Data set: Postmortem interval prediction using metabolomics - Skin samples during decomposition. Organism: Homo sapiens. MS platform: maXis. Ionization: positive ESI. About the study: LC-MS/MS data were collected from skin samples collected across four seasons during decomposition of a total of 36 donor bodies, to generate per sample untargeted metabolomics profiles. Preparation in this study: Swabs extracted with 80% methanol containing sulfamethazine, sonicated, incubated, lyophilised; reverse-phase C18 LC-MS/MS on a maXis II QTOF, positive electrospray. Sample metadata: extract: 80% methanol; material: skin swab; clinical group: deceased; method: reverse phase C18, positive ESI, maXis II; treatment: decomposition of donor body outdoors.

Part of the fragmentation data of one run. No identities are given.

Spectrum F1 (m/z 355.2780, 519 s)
183.108 = 100
235.132 = 91
353.275 = 73
157.117 = 68
164.798 = 68
225.157 = 63
257.218 = 56
313.117 = 47
336.371 = 43
219.183 = 31

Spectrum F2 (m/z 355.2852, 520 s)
355.283 = 100
313.314 = 19
338.339 = 15
222.054 = 10
309.275 = 10
353.258 = 9
317.264 = 9
313.269 = 7
177.169 = 7
179.186 = 7
135.121 = 7
351.902 = 6
316.731 = 2
349.973 = 2

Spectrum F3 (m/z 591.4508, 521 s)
589.426 = 100
589.344 = 47
588.454 = 45
309.174 = 34
323.223 = 31
226.197 = 29
301.299 = 29
428.253 = 28
271.145 = 27
399.164 = 27
305.161 = 25
399.303 = 25
377.343 = 24
330.196 = 24
455.377 = 22
290.238 = 21
151.146 = 21
162.063 = 21
525.344 = 20
189.095 = 19
573.453 = 19
160.095 = 19
197.103 = 18
406.341 = 18
227.238 = 17
575.454 = 17
234.228 = 17
236.177 = 16
337.226 = 16
367.335 = 16
182.162 = 16
245.125 = 16
412.350 = 16
283.188 = 15
313.269 = 15
336.166 = 15

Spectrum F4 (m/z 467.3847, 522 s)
149.058 = 100
465.366 = 64
286.252 = 62
283.247 = 57
112.079 = 52
179.175 = 51
283.269 = 46
209.160 = 45
335.316 = 45
269.251 = 42
98.977 = 41
191.150 = 41
321.291 = 41
276.055 = 39
175.139 = 36
337.118 = 36
431.331 = 36
354.305 = 36
289.216 = 34
449.184 = 34
123.115 = 27
443.288 = 27
449.336 = 25
431.297 = 19
232.898 = 14

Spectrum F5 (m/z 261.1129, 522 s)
261.112 = 100
258.823 = 10
215.087 = 8

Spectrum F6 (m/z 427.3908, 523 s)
427.384 = 100
217.195 = 35
411.370 = 30
109.102 = 27
147.113 = 26
425.378 = 24
409.383 = 23
137.138 = 23
127.106 = 21
273.254 = 19
409.345 = 19
407.332 = 18
425.341 = 18
259.159 = 18
269.182 = 18
189.152 = 17
191.120 = 16
135.121 = 16
203.181 = 16
261.279 = 16
191.184 = 15
235.246 = 14
133.100 = 14
187.146 = 14
84.092 = 13
97.102 = 13
162.142 = 13
393.396 = 13
161.136 = 13
409.425 = 13
123.104 = 13
175.141 = 13
124.047 = 12
221.194 = 12
282.226 = 12
217.171 = 12

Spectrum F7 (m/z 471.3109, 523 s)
471.315 = 100
469.364 = 14
395.236 = 13
469.395 = 11
413.322 = 10
469.411 = 10
99.112 = 9
374.310 = 9
231.171 = 8
215.118 = 8
469.336 = 8
97.099 = 8
96.095 = 7
197.185 = 7
237.268 = 7
468.406 = 7
240.252 = 7
163.109 = 6
179.131 = 6
267.307 = 6
427.334 = 6
450.382 = 6
217.159 = 6
273.202 = 6
432.392 = 5
464.265 = 5
396.360 = 5
429.247 = 5
436.384 = 5
468.316 = 5
455.403 = 5
467.489 = 5
421.315 = 5
428.291 = 5
466.741 = 4
428.381 = 3

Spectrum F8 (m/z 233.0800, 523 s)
233.080 = 100
117.073 = 7

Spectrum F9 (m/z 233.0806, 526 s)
233.083 = 100
131.963 = 4

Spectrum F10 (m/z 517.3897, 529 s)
517.393 = 100
235.134 = 45
233.118 = 33
234.112 = 15
195.140 = 15
514.396 = 13
251.106 = 9
127.081 = 9
515.391 = 9
252.169 = 8
217.169 = 8
319.221 = 7
249.126 = 7
83.025 = 7
460.336 = 7
190.098 = 6
429.342 = 6
203.113 = 6
235.108 = 5
262.159 = 5
475.335 = 5
515.314 = 5
259.131 = 5
320.225 = 5
457.387 = 4
496.374 = 4
302.270 = 3
197.156 = 3
379.309 = 3
515.471 = 3
513.076 = 3

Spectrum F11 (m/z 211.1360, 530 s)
211.133 = 100
149.063 = 37
149.047 = 36
129.056 = 35
101.062 = 27
175.139 = 23
193.127 = 23
101.031 = 22
133.104 = 22
99.051 = 20
175.101 = 19
99.035 = 15
105.028 = 13

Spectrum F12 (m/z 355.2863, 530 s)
123.120 = 100
100.042 = 87
147.124 = 71
183.100 = 70
171.120 = 61
215.192 = 59
353.375 = 58
229.187 = 52
178.090 = 51
227.127 = 36
297.203 = 19

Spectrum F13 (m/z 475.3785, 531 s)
473.360 = 100
191.108 = 31
111.121 = 11
121.106 = 11
163.127 = 10
375.371 = 10
192.093 = 10
331.271 = 10
233.186 = 10
317.254 = 10
473.246 = 10
93.059 = 9
107.087 = 9
209.094 = 9
193.128 = 9
160.120 = 8
385.291 = 8
444.356 = 8
323.267 = 7
207.030 = 7
431.046 = 7
432.373 = 7
455.478 = 7
473.215 = 7
384.725 = 6
431.400 = 6
472.405 = 6
291.197 = 5
171.143 = 3
439.394 = 2

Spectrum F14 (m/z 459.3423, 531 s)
442.344 = 100
420.356 = 91
175.142 = 88
273.107 = 82
234.190 = 78
367.285 = 70
239.113 = 69
339.316 = 69
457.308 = 64
107.089 = 57
441.343 = 55
175.070 = 54
457.433 = 49
439.324 = 46
272.191 = 45
457.367 = 45
260.260 = 43
443.340 = 42
194.144 = 39
439.348 = 39
456.919 = 33
344.225 = 24

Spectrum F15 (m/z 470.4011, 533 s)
429.371 = 100
411.364 = 50
261.118 = 40
189.136 = 27
429.311 = 27
451.379 = 27
209.096 = 25
430.380 = 25
108.092 = 22
197.146 = 22
412.352 = 21
393.320 = 21
428.321 = 20
127.079 = 20
467.371 = 19
328.319 = 18
248.228 = 18
409.390 = 17
412.296 = 17
242.195 = 17
245.160 = 16
257.145 = 16
447.386 = 16
397.233 = 15
428.372 = 15
304.245 = 14
393.358 = 14
468.414 = 14
470.399 = 14
137.131 = 13
237.157 = 13
353.283 = 12
429.262 = 11
464.195 = 11
453.458 = 10
468.896 = 10

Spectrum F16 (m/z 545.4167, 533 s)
545.417 = 100
261.146 = 56
543.403 = 8
262.138 = 6
233.158 = 6
509.553 = 5
542.483 = 5
337.095 = 5
151.078 = 5
338.124 = 5
527.446 = 5
165.162 = 4
233.057 = 4
233.081 = 4
411.059 = 4
487.282 = 4
543.354 = 4
95.080 = 4
99.066 = 4
349.243 = 4
400.338 = 4
93.071 = 4
529.471 = 4
176.152 = 3
99.038 = 3
237.122 = 3
490.244 = 3
171.137 = 3
163.113 = 3
311.248 = 3
325.279 = 3
437.305 = 3
261.052 = 3
542.258 = 3
327.128 = 3
302.255 = 2

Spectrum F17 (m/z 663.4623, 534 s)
495.261 = 100
551.322 = 96
439.202 = 89
327.080 = 46
607.386 = 42
496.272 = 40
552.325 = 38
383.136 = 37
384.143 = 34
440.202 = 26
608.383 = 23
661.464 = 17
607.331 = 13
117.096 = 12
439.145 = 11
661.504 = 11
439.107 = 10
461.366 = 9
342.848 = 9
424.258 = 9
291.893 = 9
553.367 = 8
627.464 = 8
343.207 = 8
209.077 = 8
440.154 = 8
608.293 = 8
626.517 = 8
251.066 = 7
267.151 = 7
405.286 = 7
660.433 = 7
495.129 = 7
535.307 = 7
497.234 = 7
279.051 = 7

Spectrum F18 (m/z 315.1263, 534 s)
149.060 = 100
313.166 = 17
313.331 = 12
297.130 = 11
209.152 = 11
309.851 = 10
313.270 = 10
230.159 = 8

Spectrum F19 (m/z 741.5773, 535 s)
741.585 = 100
739.583 = 28
117.086 = 20
739.531 = 14
115.081 = 11
487.316 = 10
279.234 = 9
287.204 = 8
563.503 = 8
398.350 = 8
101.039 = 7
412.271 = 7
467.251 = 7
127.077 = 6
262.259 = 6
125.000 = 6
147.115 = 6
268.192 = 6
738.673 = 6
240.149 = 6
738.506 = 6
175.141 = 6
738.622 = 6
669.303 = 6
725.596 = 6
175.122 = 5
197.122 = 5
431.275 = 5
463.410 = 5
221.161 = 5
336.854 = 5
455.278 = 5
299.200 = 5
739.415 = 5
298.294 = 5
578.535 = 5

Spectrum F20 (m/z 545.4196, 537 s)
545.412 = 100
261.147 = 53
262.158 = 15
289.189 = 10
262.125 = 9
276.194 = 7
180.987 = 7
166.123 = 7
176.111 = 7
205.146 = 7
276.165 = 6
289.121 = 6
429.258 = 6
222.145 = 6
259.176 = 6
261.188 = 6
183.196 = 5
235.136 = 5
337.088 = 4
151.077 = 4
264.184 = 4
543.238 = 4
529.389 = 4
263.223 = 4
318.219 = 4
542.435 = 4
431.355 = 3
230.090 = 3
98.997 = 3
235.201 = 2
300.001 = 2
314.278 = 2

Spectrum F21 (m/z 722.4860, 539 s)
663.454 = 100
495.265 = 55
551.329 = 48
664.445 = 48
607.394 = 36
439.201 = 35
327.079 = 28
383.138 = 27
685.433 = 22
552.329 = 21
496.279 = 20
608.396 = 19
665.470 = 9
440.194 = 8
665.436 = 7
384.136 = 6
497.271 = 6
251.055 = 6
685.293 = 6
327.035 = 5
551.232 = 5
719.509 = 5
328.075 = 5
252.036 = 5
664.341 = 4
609.369 = 4
609.394 = 4
720.545 = 4
307.109 = 3
227.158 = 3
607.268 = 3
233.072 = 3
496.197 = 3
385.160 = 3
199.158 = 3
663.204 = 3

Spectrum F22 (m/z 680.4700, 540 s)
365.134 = 100
663.433 = 39
664.442 = 35
337.105 = 28
233.181 = 27
607.388 = 27
439.196 = 23
663.379 = 23
338.111 = 22
366.137 = 21
677.509 = 17
551.336 = 17
608.399 = 15
291.193 = 15
396.364 = 15
383.126 = 14
495.254 = 14
407.294 = 14
365.083 = 14
383.153 = 12
663.512 = 12
215.149 = 11
291.164 = 10
309.262 = 10
425.352 = 10
496.255 = 10
199.160 = 10
241.202 = 10
677.443 = 10
640.706 = 9
271.155 = 9
117.096 = 9
478.332 = 9
438.359 = 9
117.087 = 8
183.204 = 8

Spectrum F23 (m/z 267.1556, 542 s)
186.157 = 100
264.645 = 25

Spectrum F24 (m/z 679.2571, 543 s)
365.141 = 100
337.109 = 58
677.482 = 42
663.462 = 20
338.109 = 19
367.129 = 17
677.549 = 17
676.579 = 14
248.057 = 13
199.167 = 13
205.162 = 13
209.159 = 12
343.282 = 12
253.185 = 12
335.242 = 11
366.135 = 10
676.511 = 10
377.222 = 10
267.113 = 10
225.119 = 10
110.061 = 9
206.141 = 9
223.129 = 9
664.476 = 9
252.141 = 9
462.339 = 9
133.089 = 9
337.046 = 9
313.155 = 9
343.188 = 9
662.484 = 9
275.127 = 8
440.218 = 8
127.079 = 8
262.244 = 8
395.308 = 8

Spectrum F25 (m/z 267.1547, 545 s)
249.133 = 100
209.235 = 67
249.184 = 48

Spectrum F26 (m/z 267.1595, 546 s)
249.153 = 100
250.160 = 100
251.195 = 90
128.125 = 88

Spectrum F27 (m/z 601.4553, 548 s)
317.172 = 100
601.449 = 77
411.367 = 44
365.143 = 41
318.182 = 21
598.468 = 16
413.381 = 15
599.513 = 13
412.352 = 12
205.213 = 11
464.399 = 10
599.429 = 10
357.241 = 10
599.464 = 9
127.140 = 9
292.184 = 9
275.102 = 9
295.194 = 9
157.094 = 8
253.167 = 8
366.145 = 8
509.472 = 8
158.062 = 8
169.093 = 7
393.357 = 7
319.218 = 7
347.219 = 7
412.316 = 7
308.231 = 7
548.441 = 7
599.362 = 7
365.075 = 7
317.025 = 7
413.203 = 7
251.188 = 6
318.116 = 6

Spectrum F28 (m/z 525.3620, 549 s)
525.355 = 100
509.412 = 15
284.251 = 11
175.121 = 10
99.119 = 8
290.214 = 8
253.210 = 8
161.118 = 7
522.497 = 7
153.134 = 7
296.183 = 7
453.376 = 6
523.569 = 6
177.161 = 6
244.090 = 6
522.587 = 5
523.483 = 5
522.405 = 5
205.861 = 3
254.725 = 2

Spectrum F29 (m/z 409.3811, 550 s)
409.377 = 100
217.191 = 35
407.333 = 24
213.167 = 23
259.241 = 21
195.145 = 21
97.104 = 19
151.152 = 17
109.100 = 16
271.240 = 16
293.181 = 16
247.242 = 16
81.070 = 16
173.129 = 16
227.146 = 15
121.099 = 15
233.180 = 14
149.090 = 14
326.287 = 13
215.164 = 13
227.172 = 13
246.147 = 13
325.264 = 13
161.089 = 13
159.121 = 13
187.138 = 13
241.202 = 12
391.385 = 12
135.091 = 11
205.187 = 11
218.173 = 11
225.158 = 11
201.166 = 10
209.137 = 10
191.161 = 10
261.120 = 10

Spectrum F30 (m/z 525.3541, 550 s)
525.351 = 100
243.136 = 30
241.119 = 29
158.105 = 24
123.088 = 23
231.158 = 20
243.105 = 19
261.115 = 18
181.159 = 17
366.141 = 16
135.120 = 15
206.165 = 15
522.421 = 14
148.117 = 13
281.251 = 13
339.910 = 12
109.099 = 12
315.303 = 11
522.486 = 11
523.408 = 10
230.224 = 10
241.082 = 9
351.337 = 9
523.370 = 9
241.191 = 8
519.276 = 5

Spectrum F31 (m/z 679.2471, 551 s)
365.131 = 100
337.106 = 44
366.145 = 39
399.309 = 25
677.502 = 24
676.519 = 21
363.258 = 15
366.079 = 15
677.409 = 14
664.447 = 14
677.552 = 13
365.060 = 13
283.262 = 12
677.324 = 11
228.212 = 10
294.201 = 9
414.393 = 9
117.095 = 8
237.103 = 8
249.113 = 8
308.260 = 8
676.646 = 8
439.228 = 8
351.206 = 8
101.064 = 8
243.949 = 8
199.169 = 7
282.249 = 7
476.323 = 7
548.515 = 7
177.165 = 7
257.213 = 7
551.085 = 7
677.635 = 7
265.177 = 7
347.214 = 7

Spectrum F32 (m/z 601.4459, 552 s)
317.171 = 100
601.441 = 62
318.175 = 27
411.369 = 19
319.189 = 13
365.123 = 10
412.349 = 10
320.200 = 9
411.319 = 8
599.456 = 7
119.090 = 7
139.095 = 6
598.434 = 6
459.363 = 6
430.395 = 5
195.110 = 5
284.270 = 5
316.296 = 5
319.120 = 5
191.181 = 4
255.245 = 4
412.390 = 4
335.148 = 4
454.347 = 4
201.099 = 4
598.282 = 4
152.113 = 4
165.095 = 4
315.134 = 4
149.036 = 4
320.174 = 4
259.747 = 4
319.148 = 4
283.248 = 4
598.476 = 4
393.322 = 3

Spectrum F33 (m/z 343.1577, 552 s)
163.081 = 100
105.031 = 41
341.355 = 10
175.096 = 9
341.261 = 9
341.178 = 9
163.041 = 8

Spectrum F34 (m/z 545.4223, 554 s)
545.421 = 100
337.107 = 20
199.170 = 19
233.121 = 17
261.118 = 16
196.125 = 14
263.186 = 14
200.166 = 13
159.126 = 12
197.077 = 12
159.082 = 11
120.048 = 11
349.212 = 10
337.063 = 9
274.261 = 9
325.293 = 8
291.170 = 8
508.390 = 8
465.367 = 7
527.479 = 7
525.479 = 7
543.431 = 7
269.243 = 7
299.250 = 6
227.212 = 6
392.385 = 5
543.370 = 5
93.072 = 5
378.116 = 4

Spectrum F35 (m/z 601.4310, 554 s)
317.181 = 100
319.196 = 100
601.433 = 61
319.163 = 59
598.489 = 46
279.203 = 33
303.193 = 32
599.467 = 32
411.355 = 32
131.087 = 31
568.443 = 31
320.190 = 30
349.219 = 30
342.156 = 29
169.180 = 29
365.154 = 27
393.233 = 23
599.446 = 22
111.117 = 22
319.296 = 22
320.217 = 22
598.440 = 22
187.112 = 21
281.181 = 20
319.112 = 20
367.146 = 20
330.192 = 19
279.175 = 18
299.193 = 18
290.191 = 18
393.318 = 18
176.086 = 17
337.117 = 17
413.351 = 17
277.216 = 16
363.268 = 16

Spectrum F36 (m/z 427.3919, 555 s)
219.207 = 100
161.126 = 91
147.116 = 72
173.109 = 69
411.370 = 66
207.215 = 65
409.356 = 62
410.393 = 59
287.257 = 56
107.089 = 54
109.104 = 54
204.184 = 53
201.167 = 52
96.092 = 49
176.159 = 49
193.205 = 49
425.336 = 49
108.093 = 48
288.233 = 48
301.260 = 48
194.184 = 47
274.215 = 44
137.139 = 44
273.256 = 44
133.106 = 43
175.149 = 43
179.137 = 43
203.127 = 43
151.136 = 41
219.171 = 40
163.151 = 37
162.086 = 36
369.331 = 36
287.207 = 34
296.133 = 34
111.105 = 33

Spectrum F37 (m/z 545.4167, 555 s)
545.413 = 100
235.130 = 67
337.102 = 35
185.123 = 32
177.130 = 29
217.112 = 26
262.182 = 25
210.187 = 23
170.109 = 21
227.206 = 20
186.125 = 20
263.192 = 20
260.219 = 18
261.153 = 18
236.126 = 17
311.234 = 16
402.158 = 16
463.310 = 16
403.337 = 16
347.205 = 14
174.135 = 14
195.143 = 14
243.211 = 13
261.195 = 12
447.361 = 12
371.237 = 12
249.151 = 10
543.377 = 9
543.424 = 6

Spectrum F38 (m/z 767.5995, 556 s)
767.594 = 100
283.261 = 11
765.586 = 10
117.093 = 9
765.538 = 8
233.170 = 8
307.271 = 6
175.137 = 6
411.362 = 5
284.266 = 5
115.074 = 5
127.114 = 5
588.555 = 4
383.300 = 4
115.043 = 4
764.684 = 4
81.038 = 4
764.560 = 4
765.451 = 4
99.048 = 4
512.332 = 4
444.300 = 4
133.084 = 3
163.159 = 3
487.367 = 3
123.111 = 3
447.288 = 3
184.073 = 3
349.198 = 3
292.182 = 3
297.283 = 3
310.284 = 3
190.071 = 3
763.582 = 3
455.046 = 3
200.107 = 3

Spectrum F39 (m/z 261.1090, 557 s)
105.061 = 100
119.090 = 83
173.927 = 71
233.100 = 71
129.078 = 64
205.131 = 55
201.149 = 53
259.120 = 38

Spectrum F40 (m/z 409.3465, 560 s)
409.342 = 100
109.105 = 18
95.086 = 15
173.099 = 13
203.172 = 11
207.207 = 11
128.019 = 10
407.366 = 10
341.289 = 10
204.180 = 9
299.263 = 7
407.400 = 6
343.065 = 6
121.106 = 4
147.078 = 4
197.225 = 4
257.175 = 3
